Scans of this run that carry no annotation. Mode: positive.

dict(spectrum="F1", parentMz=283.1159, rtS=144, peakList=[(283.1138,100),(265.1302,15),(259.0245,14),(281.1411,11),(215.0245,11),(253.1469,7),(225.0308,7),(158.0613,7),(268.1546,7),(85.0587,6)])

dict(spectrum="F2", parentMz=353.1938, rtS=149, peakList=[(353.1915,100),(351.1806,19),(351.1359,14),(233.0628,11),(328.9930,10),(247.0945,9),(169.0844,9),(324.1560,9),(284.9124,8),(285.1825,8)])

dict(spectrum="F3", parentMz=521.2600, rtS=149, peakList=[(521.2588,100),(281.1418,17),(337.1053,10),(283.1484,8),(373.0535,6),(338.1066,6),(342.0714,6),(251.1222,5),(312.1594,5),(330.9573,5)])

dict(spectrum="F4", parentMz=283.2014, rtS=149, peakList=[(211.1433,100),(283.2018,99),(193.1329,21),(265.1382,20),(212.1478,13),(144.0948,5),(231.0982,5),(91.0497,5),(223.1278,5),(245.0815,5)])

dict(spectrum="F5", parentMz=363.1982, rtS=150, peakList=[(363.2001,100),(291.1093,8),(322.1545,7),(243.0995,7),(125.0963,6),(164.0726,6),(213.0866,5),(347.1059,5),(181.0447,5),(255.1078,5)])

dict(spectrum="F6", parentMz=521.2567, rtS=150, peakList=[(521.2581,100),(337.1029,20),(133.0799,16),(309.1327,15),(271.1129,14),(363.1631,14),(443.6866,13),(334.2267,12),(261.1161,11),(265.1056,10)])

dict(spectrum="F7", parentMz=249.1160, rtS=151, peakList=[(249.1139,100),(183.0810,16),(198.0159,10),(175.0963,8),(189.0284,6),(215.1404,6),(227.1017,5),(139.0729,5),(223.9369,5),(169.0965,4)])

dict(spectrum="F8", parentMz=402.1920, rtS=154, peakList=[(303.0853,100),(151.0352,17),(304.0891,14),(100.1086,6),(167.0672,5),(165.0515,4),(402.1907,4)])

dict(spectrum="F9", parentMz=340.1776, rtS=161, peakList=[(340.1798,100),(338.1084,30),(163.0728,4),(221.0712,2),(193.1082,2),(337.1090,2),(225.1056,2),(269.1963,2),(225.0141,2),(175.0513,2)])

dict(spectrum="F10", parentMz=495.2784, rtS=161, peakList=[(495.2790,100),(219.0994,51),(267.1552,31),(337.1046,13),(121.0240,11),(147.0377,11),(233.0778,10),(397.0893,10),(189.0941,8),(493.2190,8)])

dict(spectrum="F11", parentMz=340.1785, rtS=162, peakList=[(340.1806,100),(338.1094,54),(163.0693,6),(337.1034,5),(181.0465,5),(276.0847,4),(185.1326,3),(303.0389,3),(250.1649,3),(306.8375,3)])

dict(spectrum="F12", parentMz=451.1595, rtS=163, peakList=[(451.1594,100),(185.0772,24),(449.2186,11),(267.1568,11),(154.0540,9),(384.6834,8),(233.1210,7),(269.1193,7),(95.0452,6),(122.0553,6)])

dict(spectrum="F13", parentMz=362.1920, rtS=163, peakList=[(362.1900,100),(163.0718,9),(313.0673,5),(149.0184,3),(231.1807,3),(359.6804,3),(357.2871,3),(228.1094,2),(352.4368,2),(246.1032,2)])

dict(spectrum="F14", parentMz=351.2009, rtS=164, peakList=[(310.0872,100),(166.0886,45),(133.0828,38),(89.0579,32),(349.1584,27),(210.1176,27),(319.0916,26),(277.1548,23),(311.0949,23),(167.0658,19)])

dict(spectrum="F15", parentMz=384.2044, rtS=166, peakList=[(384.2052,100),(382.1956,6),(133.0804,5),(381.7209,3),(295.1318,3),(203.0331,3),(303.0391,2),(123.0797,2),(223.0978,2),(291.0864,2)])

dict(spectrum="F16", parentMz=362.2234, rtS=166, peakList=[(177.1113,100),(133.0846,76),(90.0593,71),(155.0951,68),(285.0870,63),(187.0971,48),(347.1502,47),(102.0624,43),(360.1423,43),(89.0515,40)])

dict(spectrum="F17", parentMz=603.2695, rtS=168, peakList=[(415.1646,100),(416.1675,20),(263.0811,12),(245.0692,12),(227.0595,4)])

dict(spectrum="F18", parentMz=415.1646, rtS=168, peakList=[(415.1667,100),(263.0775,70),(245.0708,40),(227.0618,10),(209.0441,7),(413.1795,7),(228.0623,6),(413.2104,6),(246.0748,5),(265.0841,4)])

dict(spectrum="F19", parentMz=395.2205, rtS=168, peakList=[(393.1870,100),(211.0916,62),(89.0555,48),(133.0838,38),(221.1373,28),(166.0898,26),(188.1065,18),(177.1146,15),(134.0895,13),(144.0765,13)])

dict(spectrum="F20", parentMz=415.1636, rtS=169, peakList=[(415.1621,100),(263.0798,93),(245.0696,79),(89.0556,21),(227.0560,21),(188.1023,16),(133.0799,15),(413.2094,14),(111.0734,10),(264.0858,9)])

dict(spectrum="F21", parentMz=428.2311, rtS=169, peakList=[(428.2304,100),(425.7328,11),(426.2231,10),(177.1122,9),(417.2284,8),(210.1205,7),(425.2216,5),(232.0807,5),(153.1065,5),(254.1403,5)])

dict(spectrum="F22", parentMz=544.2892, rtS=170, peakList=[(445.1866,100),(337.1047,68),(293.1389,57),(275.1315,21),(303.0869,16),(247.1298,14),(151.0370,13),(233.0784,11),(541.2285,11),(307.1602,10)])

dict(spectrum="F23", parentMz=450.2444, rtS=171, peakList=[(450.2448,100),(448.2334,9),(124.0778,8),(166.0923,8),(181.0472,7),(448.2055,7),(210.1097,6),(377.6593,6),(308.1547,6),(320.1608,6)])

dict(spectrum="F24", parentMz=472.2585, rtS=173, peakList=[(472.2582,100),(469.2674,15),(469.7510,13),(89.0532,10),(102.0618,8),(208.1108,7),(177.1100,7),(470.2798,6),(133.0807,6),(305.1003,6)])

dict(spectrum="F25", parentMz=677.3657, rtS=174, peakList=[(365.1347,100),(677.3615,74),(337.1060,74),(367.2150,21),(674.8552,20),(674.3558,14),(366.1444,12),(365.1995,11),(199.1056,9),(337.1642,8)])

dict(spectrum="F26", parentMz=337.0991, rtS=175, peakList=[(230.0698,100),(105.0304,21),(335.1792,11),(231.0698,10),(285.0641,9),(267.0593,9),(313.0592,6),(149.0518,4),(268.0581,4),(215.0203,4)])

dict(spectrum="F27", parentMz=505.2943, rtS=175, peakList=[(295.0485,100),(313.0587,88),(285.0674,51),(296.0508,28),(233.0791,28),(215.0221,21),(267.0524,21),(503.2479,19),(249.0430,19),(89.0555,18)])

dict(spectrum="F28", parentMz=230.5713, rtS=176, peakList=[(105.0296,100),(215.0208,36),(197.0104,33),(149.0560,31),(178.9998,14),(207.0524,13),(145.0181,12),(163.0242,11),(181.0337,10),(106.0331,8)])

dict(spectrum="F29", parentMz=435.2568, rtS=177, peakList=[(435.2541,100),(233.0747,13),(433.2563,8),(283.0271,6),(417.2293,6),(197.0100,5),(433.2224,5),(325.1233,5),(365.0298,5),(133.0984,4)])

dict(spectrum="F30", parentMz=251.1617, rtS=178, peakList=[(251.1598,100),(247.0906,15),(176.0605,10),(85.0576,8),(121.0316,8),(209.0763,8),(234.1444,8),(152.1107,7),(122.0190,6),(105.0268,6)])

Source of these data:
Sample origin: Homo sapiens
Mass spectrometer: maXis
Clinical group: healthy
Material: skin
Data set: DrugMetabolism
